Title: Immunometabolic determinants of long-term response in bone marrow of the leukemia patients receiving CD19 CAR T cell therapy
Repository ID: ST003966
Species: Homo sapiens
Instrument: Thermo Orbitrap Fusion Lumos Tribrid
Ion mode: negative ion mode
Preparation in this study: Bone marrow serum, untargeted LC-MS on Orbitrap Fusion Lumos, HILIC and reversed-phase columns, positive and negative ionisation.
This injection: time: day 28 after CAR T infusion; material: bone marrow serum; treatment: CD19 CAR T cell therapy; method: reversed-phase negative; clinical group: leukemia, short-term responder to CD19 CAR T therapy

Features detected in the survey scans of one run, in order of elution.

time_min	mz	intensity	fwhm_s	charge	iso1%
8.52	181.0083	1.7e5	12	-	-
8.55	530.3022	4.3e5	58	-	-
8.57	248.9792	3.7e5	21	-	-
8.57	306.9829	3.0e5	6	-	-
8.57	213.0227	2.5e5	4	-	-
8.57	289.0284	2.3e5	29	-	-
8.59	229.0094	9.3e5	27	-	-
8.59	251.0925	7.2e5	3	-	-
8.59	542.3369	6.7e5	59	-	-
8.59	217.0093	2.4e5	38	-	-
8.60	269.0219	4.0e5	43	-	-
8.60	237.0157	3.0e5	47	-	-
8.60	299.0325	2.1e5	32	-	-
8.60	482.3158	1.9e5	28	-	-
8.60	550.2457	1.8e5	4	-	-
8.61	495.2966	4.4e5	2	-	-
8.61	315.1815	3.1e5	2	-	-
8.62	214.9937	9.9e5	34	-	-
8.62	625.3600	7.2e5	2	-	-
8.62	162.9988	3.6e5	4	-	-
8.62	291.0263	1.8e5	25	-	-
8.62	364.9872	1.8e5	26	-	-
8.63	411.1850	7.7e5	5	-	-
8.63	319.0388	5.6e5	31	-	-
8.64	595.2895	1.2e6	19	1	31
8.64	337.1423	1.1e6	5	-	-
8.64	250.9948	6.5e5	54	-	-
8.64	413.2008	6.0e5	6	-	-
8.64	154.9926	4.3e5	52	-	-
8.64	171.0070	2.1e5	38	-	-
8.64	503.0168	1.9e5	17	-	-
8.64	565.0328	1.8e5	5	-	-
8.64	603.0301	1.7e5	8	-	-
8.65	283.0009	1.2e6	50	-	-
8.65	272.9969	8.1e5	51	-	-
8.65	280.9851	8.0e5	43	-	-
8.65	275.0129	3.2e5	61	-	-
8.65	624.3133	2.9e5	3	-	-
8.65	546.2970	2.5e5	2	-	-
8.65	551.0166	1.9e5	5	-	-
8.65	229.8743	1.9e5	35	-	-
8.65	631.0241	1.8e5	6	-	-
8.65	279.0259	1.8e5	42	-	-
8.65	597.2362	4.3e5	2	-	-
8.66	631.2418	1.2e6	3	-	-
8.66	285.2070	7.8e5	5	-	-
8.66	187.1339	6.6e5	2	-	-
8.66	611.3805	4.0e5	2	-	-
8.66	173.9262	1.8e5	27	-	-
8.67	505.2083	7.4e5	2	-	-
8.67	313.1196	4.9e5	2	-	-
8.67	284.9802	3.7e5	19	-	-
8.67	166.9927	2.6e5	44	-	-
8.67	193.0086	2.1e5	21	-	-
8.67	259.0194	2.1e5	45	-	-
8.68	317.0231	5.2e5	43	-	-
8.68	198.9989	3.2e5	40	-	-
8.69	303.0073	8.2e5	54	-	-
8.69	321.0175	7.1e5	82	-	-
8.69	369.1740	6.4e5	5	-	-
8.69	185.1183	2.6e5	5	-	-
8.70	236.9793	1.0e6	3	-	-
8.70	329.0044	1.0e6	21	-	-
8.70	162.9824	2.1e5	3	-	-
8.70	252.9741	2.1e5	3	-	-
8.70	225.0697	2.0e5	32	-	-
8.70	234.9833	1.8e5	6	-	-
8.71	287.0126	8.2e5	43	-	-
8.71	301.0285	2.8e5	26	-	-
8.71	233.0206	2.7e5	2	-	-
8.73	591.3193	9.7e5	2	-	-
8.73	239.0349	5.0e5	2	-	-
8.73	331.0390	2.2e5	32	-	-
8.73	301.2022	2.2e5	3	-	-
8.73	491.0348	1.8e5	6	-	-
8.74	288.9915	6.0e5	47	-	-
8.75	337.0293	1.1e6	41	-	-
8.75	361.0103	1.1e6	64	-	-
8.75	481.3132	9.5e5	60	-	-
8.75	333.0177	8.6e5	69	-	-
8.75	262.9946	8.3e5	56	-	-
8.75	224.9961	7.9e5	37	-	-
8.75	267.0063	7.1e5	57	-	-
8.75	213.0227	6.9e5	5	-	-
8.75	230.9882	6.8e5	48	-	-
8.75	294.9825	5.6e5	5	-	-
8.75	255.1602	5.1e5	3	-	-
8.75	277.0099	4.7e5	65	-	-
8.75	385.1690	4.4e5	4	-	-
8.75	297.0168	3.9e5	64	-	-
8.75	347.0333	3.9e5	57	-	-
8.75	612.2616	3.0e5	46	-	-
8.75	357.0367	2.2e5	28	-	-
8.75	447.0477	2.1e5	10	-	-
8.75	333.0544	2.0e5	14	-	-
8.75	271.1914	1.9e5	5	-	-
8.75	236.0962	1.8e5	3	-	-
8.75	502.9972	1.8e5	6	-	-
8.76	316.9866	7.5e5	22	-	-
8.76	213.0145	2.4e5	28	-	-
8.76	499.0417	2.0e5	5	-	-
8.76	409.0506	2.0e5	42	-	-
8.76	653.0266	1.9e5	9	-	-
8.76	363.0449	1.8e5	3	-	-
8.77	257.0039	4.9e5	86	-	-
8.77	491.0541	2.0e5	4	-	-
8.77	559.0419	1.9e5	4	-	-
8.79	318.9825	8.3e5	31	-	-
8.79	227.0123	2.9e5	43	-	-
8.79	321.1474	2.8e5	4	-	-
8.80	296.9794	5.4e5	8	-	-
8.80	286.9761	2.3e5	4	-	-
8.81	367.0395	3.3e5	44	-	-
8.81	239.0131	2.6e5	47	-	-
8.82	611.3805	4.1e5	5	-	-
8.82	245.0209	1.9e5	11	-	-
8.83	447.1347	8.3e5	8	-	-
8.83	481.1878	6.2e5	5	-	-
8.83	235.0000	5.7e5	65	-	-
8.83	607.3495	4.9e5	4	-	-
8.83	221.0038	2.9e5	57	-	-
8.83	593.0268	2.3e5	5	-	-
8.83	324.0170	2.1e5	18	-	-
8.83	441.0568	1.9e5	4	-	-
8.84	315.0076	7.8e5	60	-	-
8.84	295.0011	7.0e5	40	-	-
8.84	342.9832	6.3e5	5	-	-
8.84	319.0192	6.0e5	43	-	-
8.84	210.9992	4.7e5	66	-	-
8.84	352.0860	4.5e5	5	-	-
8.84	351.0450	4.4e5	35	-	-
8.85	478.1986	9.8e5	2	-	-
8.85	329.0232	3.6e5	47	-	-
8.85	459.0471	3.5e5	73	-	-
8.85	134.8946	2.7e5	47	-	-
8.86	307.0192	6.8e5	22	-	-
8.86	290.9881	5.3e5	43	-	-
8.87	257.1758	1.1e6	4	-	-
8.87	245.0030	6.4e5	60	-	-
8.88	582.3417	4.0e5	2	-	-
8.89	497.0447	2.5e5	18	-	-
8.90	353.0042	1.1e6	64	-	-
8.90	346.9945	1.1e6	47	-	-
8.90	350.2103	7.3e5	2	-	-
8.90	356.9792	2.2e5	5	-	-
8.90	490.9965	1.9e5	9	-	-
8.90	403.0396	1.8e5	6	-	-
8.90	142.9926	1.8e5	3	-	-
8.91	300.9919	1.2e6	48	-	-
8.91	367.0197	7.4e5	61	-	-
8.91	219.0051	4.7e5	40	-	-
8.91	334.9772	4.0e5	18	-	-
8.91	526.2482	3.4e5	8	-	-
8.92	379.0009	1.2e6	55	-	-
8.92	261.0156	4.8e5	43	-	-
8.92	427.0406	3.9e5	83	-	-
8.92	309.0169	3.7e5	41	-	-
8.92	389.0425	1.8e5	9	-	-
8.93	306.9824	4.3e5	15	-	-
8.93	363.0450	2.0e5	9	-	-
8.94	338.9886	1.1e6	18	-	-
8.94	328.9860	4.2e5	37	-	-
8.94	341.0231	3.9e5	45	-	-
8.94	248.0800	3.7e5	67	-	-
8.94	379.0395	3.3e5	47	-	-
8.94	281.0220	2.8e5	39	-	-
8.94	525.0000	2.3e5	2	-	-
8.94	529.0512	2.0e5	8	-	-
8.95	498.2898	6.6e5	6	1	33
8.95	361.0294	4.4e5	41	-	-
8.95	383.0511	3.7e5	29	-	-
8.95	437.1619	2.8e5	4	-	-
8.95	543.0297	2.3e5	26	-	-
8.95	481.0502	2.0e5	5	-	-
8.96	374.9893	1.2e6	29	-	-
8.96	221.1547	1.1e6	2	-	-
8.96	335.0137	8.7e5	55	-	-
8.96	353.0239	7.2e5	69	-	-
8.96	231.0052	5.7e5	54	-	-
8.96	349.0293	4.6e5	50	-	-
8.96	225.0697	2.6e5	13	-	-
8.96	217.0092	1.8e5	8	-	-
8.97	429.1957	6.3e5	5	-	-
8.97	298.9762	5.3e5	6	-	-
8.97	514.2844	5.2e5	4	-	-
8.97	407.0332	3.9e5	60	-	-
8.97	178.2987	3.5e5	10	-	-
8.97	547.0421	2.3e5	21	-	-
8.97	535.0036	1.9e5	4	-	-
8.98	325.0098	1.1e6	23	-	-
8.98	299.0130	5.5e5	46	-	-
8.98	283.0187	3.0e5	30	-	-
8.99	251.0117	3.9e5	42	-	-
8.99	243.0061	3.1e5	79	-	-
8.99	502.9972	1.9e5	10	-	-
9.00	327.0075	6.4e5	55	-	-
9.00	399.0462	2.3e5	28	-	-
9.01	337.0099	1.1e6	33	-	-
9.01	357.0162	8.4e5	32	-	-
9.01	129.9363	2.4e5	44	-	-
9.01	423.0464	2.1e5	6	-	-
9.02	298.9944	1.1e6	8	-	-
9.02	371.0324	2.8e5	41	-	-
9.03	321.1474	6.9e5	5	-	-
9.03	611.3808	3.7e5	2	-	-
9.03	283.1913	2.8e5	5	-	-
9.03	187.1340	2.7e5	6	-	-
9.03	412.9870	1.9e5	4	-	-
9.04	309.1710	1.0e6	4	-	-
9.04	268.9853	7.3e5	46	-	-
9.04	347.0137	6.5e5	65	-	-
9.04	464.3149	5.1e5	17	-	-
9.04	293.0223	3.1e5	37	-	-
9.04	248.9792	2.4e5	8	-	-
9.05	232.9844	8.3e5	12	-	-
9.05	365.0237	7.6e5	77	-	-
9.05	359.0138	6.5e5	49	-	-
9.05	351.0261	3.4e5	50	-	-
9.05	325.0290	2.8e5	54	-	-
9.05	497.0440	2.3e5	6	-	-
9.06	437.2913	1.2e6	2	-	-
9.06	459.2735	8.3e5	2	-	-
9.06	379.0199	6.8e5	53	-	-
9.06	363.0271	5.1e5	120	-	-
9.06	216.9894	4.8e5	45	-	-
9.06	439.0397	4.5e5	55	-	-
9.06	344.9793	3.3e5	4	-	-
9.06	405.0362	2.9e5	20	-	-
9.06	491.0538	2.8e5	26	-	-
9.06	597.0397	2.5e5	4	-	-
9.06	345.0352	2.1e5	6	-	-
9.07	385.0300	5.9e5	57	-	-
9.07	270.9814	3.5e5	34	-	-
9.07	413.0423	3.4e5	48	-	-
9.07	285.2070	2.9e5	4	-	-
9.08	317.0040	1.0e6	43	-	-
9.08	204.9893	9.4e5	42	-	-
9.08	350.9888	8.9e5	39	-	-
9.08	269.0023	6.7e5	92	-	-
9.08	331.0210	4.2e5	152	-	-
9.08	327.0260	3.7e5	58	-	-
9.08	411.0463	3.6e5	44	-	-
9.08	535.0417	2.3e5	20	-	-
9.09	332.9982	1.0e6	50	-	-
9.09	370.9948	1.0e6	39	-	-
9.09	399.0263	7.8e5	50	-	-
9.09	178.2956	5.5e5	11	-	-
9.09	263.0116	5.1e5	60	-	-
9.09	381.0353	4.8e5	47	-	-
9.09	392.9801	4.5e5	27	-	-
9.09	373.0297	3.6e5	33	-	-
9.09	295.0199	2.9e5	67	-	-
9.10	236.9958	7.9e5	50	-	-
9.10	312.9920	6.9e5	50	-	-
9.10	339.0256	4.5e5	44	-	-
9.10	417.0367	4.4e5	75	-	-
9.10	330.9825	3.9e5	44	-	-
9.10	366.9833	3.7e5	32	-	-
9.10	555.3501	2.7e5	4	-	-
9.11	322.9942	1.3e6	28	-	-
9.11	343.0005	1.2e6	23	-	-
9.11	213.1496	4.8e5	6	-	-
9.11	282.9811	4.7e5	34	-	-
9.11	359.0329	3.0e5	51	-	-
9.11	583.0231	2.9e5	15	-	-
9.11	437.0429	2.4e5	5	-	-
9.11	233.0038	2.3e5	4	-	-
9.11	357.0353	2.2e5	4	-	-
9.12	592.3627	8.4e5	14	-	-
9.12	356.9791	4.8e5	21	-	-
9.13	320.9790	2.5e5	5	-	-
9.14	195.1390	8.2e5	2	-	-
9.14	449.3277	7.2e5	3	-	-
9.14	311.0134	6.2e5	67	-	-
9.14	495.3327	5.4e5	2	-	-
9.14	575.0358	2.6e5	13	-	-
9.15	383.0316	4.5e5	47	-	-
9.15	393.0358	3.2e5	36	-	-
9.15	443.0527	3.2e5	9	-	-
9.15	571.0228	2.5e5	17	-	-
9.16	593.3662	2.7e5	10	-	-
9.17	407.0143	7.3e5	44	-	-
9.17	431.0526	2.3e5	18	-	-
9.18	375.0070	1.1e6	35	-	-
9.18	369.0165	6.3e5	48	-	-
9.18	391.0203	5.5e5	49	-	-
9.18	409.0302	4.8e5	64	-	-
9.19	321.1475	8.7e5	6	-	-
9.19	178.2980	4.8e5	5	-	-
9.19	304.9862	4.6e5	90	-	-
9.19	403.0385	2.9e5	25	-	-
9.19	391.0394	2.9e5	40	-	-
9.19	378.9833	2.7e5	9	-	-
9.19	687.5450	2.6e5	4	-	-
9.20	382.9953	8.7e5	43	-	-
9.20	401.0419	6.3e5	49	-	-
9.20	341.2334	6.1e5	5	-	-
9.20	397.1692	4.6e5	5	-	-
9.20	441.0367	4.0e5	68	-	-
9.21	323.1631	1.1e6	5	-	-
9.21	584.3575	9.8e5	4	-	-
9.21	541.0507	4.2e5	61	-	-
9.21	535.0026	2.9e5	6	-	-
9.21	581.0258	2.5e5	4	-	-
9.22	388.9856	5.8e5	30	-	-
9.23	377.0044	9.3e5	46	-	-
9.23	415.0578	3.3e5	27	-	-
9.23	258.9813	3.1e5	10	-	-
9.23	425.0426	2.7e5	9	-	-
9.24	331.0015	1.0e6	53	-	-
9.24	375.0262	5.1e5	75	-	-
9.24	352.0861	3.8e5	4	-	-
9.25	271.1914	9.4e5	3	-	-
9.25	423.0273	4.7e5	51	-	-
9.25	371.1897	4.2e5	5	-	-
9.25	573.1537	3.5e5	5	-	-
9.25	285.2071	9.5e5	4	-	-
9.25	449.0433	4.7e5	53	-	-
9.26	283.1913	7.7e5	6	-	-
9.26	431.0330	6.6e5	51	-	-
9.26	411.0268	5.6e5	55	-	-
9.26	294.9822	5.4e5	24	-	-
9.26	325.1845	5.0e5	102	-	-
9.26	564.3307	3.3e5	79	-	-
9.26	285.0161	3.2e5	10	-	-
9.26	547.0025	3.2e5	5	-	-
9.26	591.0482	2.9e5	9	-	-
9.26	431.0524	2.6e5	7	-	-
9.27	415.0020	1.1e6	48	-	-
9.27	409.0116	8.0e5	52	-	-
9.27	387.0075	7.4e5	55	-	-
9.27	343.0196	6.6e5	69	-	-
9.27	248.9960	6.1e5	86	-	-
9.27	389.0228	5.4e5	36	-	-
9.27	400.9863	5.3e5	34	-	-
9.27	443.0336	4.4e5	56	-	-
9.27	270.9813	2.8e5	8	-	-
9.27	116.9957	2.7e5	8	-	-
9.28	401.0230	7.1e5	38	-	-
9.28	420.9926	6.6e5	41	-	-
9.28	509.0437	5.0e5	83	-	-
9.28	493.0496	4.4e5	57	-	-
9.28	367.0920	4.0e5	5	-	-
9.28	503.0531	2.8e5	8	-	-
9.29	392.9984	8.2e5	41	-	-
9.30	266.9873	2.8e5	9	-	-
9.30	571.0220	2.6e5	7	-	-
9.31	429.0176	8.7e5	44	-	-
9.31	404.9989	6.9e5	50	-	-
9.31	455.0337	4.4e5	50	-	-
9.31	415.0389	3.3e5	31	-	-
9.31	380.9795	2.7e5	21	-	-
9.31	143.0714	2.6e5	7	-	-
9.32	448.9867	4.0e5	54	-	-
9.33	471.2425	7.4e5	6	-	-
9.33	421.0297	5.5e5	47	-	-
9.33	471.0463	3.4e5	52	-	-
9.33	609.0388	3.0e5	11	-	-
9.33	477.0551	3.0e5	18	-	-
9.34	433.0300	5.2e5	53	-	-
9.34	320.9790	3.2e5	6	-	-
9.34	557.0438	2.7e5	5	-	-
9.34	309.0163	2.7e5	10	-	-
9.35	360.9918	7.7e5	29	-	-
9.35	340.9850	6.3e5	26	-	-
9.35	494.3255	6.1e5	15	-	-
9.35	485.0433	3.2e5	43	-	-
9.35	445.0491	3.0e5	24	-	-
9.36	571.0407	4.5e5	59	-	-
9.36	368.9793	4.3e5	24	-	-
9.37	621.0381	2.4e5	4	-	-
9.38	432.9926	7.9e5	42	-	-
9.38	459.0087	7.8e5	50	-	-
9.38	488.9989	7.6e5	42	-	-
9.38	410.9897	5.3e5	45	-	-
9.38	453.0365	4.2e5	46	-	-
9.38	475.0398	4.2e5	55	-	-
9.38	535.0405	4.0e5	2	-	-
9.38	473.0432	3.8e5	51	-	-
9.38	548.9993	3.4e5	6	-	-
9.39	419.0141	8.9e5	38	-	-
9.39	228.9899	4.7e5	82	-	-
9.39	521.0434	4.3e5	51	-	-
9.39	465.0370	4.2e5	73	-	-
9.39	527.0521	4.0e5	19	-	-
9.39	460.9866	3.1e5	23	-	-
9.39	209.0038	3.0e5	31	-	-
9.39	529.0676	2.7e5	4	-	-
9.39	437.0425	2.4e5	7	-	-
9.40	439.0204	7.6e5	36	-	-
9.40	506.9892	3.8e5	22	-	-
9.41	178.2989	6.0e5	8	-	-
9.41	229.0540	4.2e5	6	-	-
9.41	555.0467	3.7e5	28	-	-
9.41	507.0458	3.3e5	31	-	-
9.41	505.0496	3.1e5	31	-	-
9.41	457.0491	2.6e5	6	-	-
9.41	559.0024	2.5e5	3	-	-
9.42	412.9865	4.9e5	41	-	-
9.42	146.9386	2.8e5	6	-	-
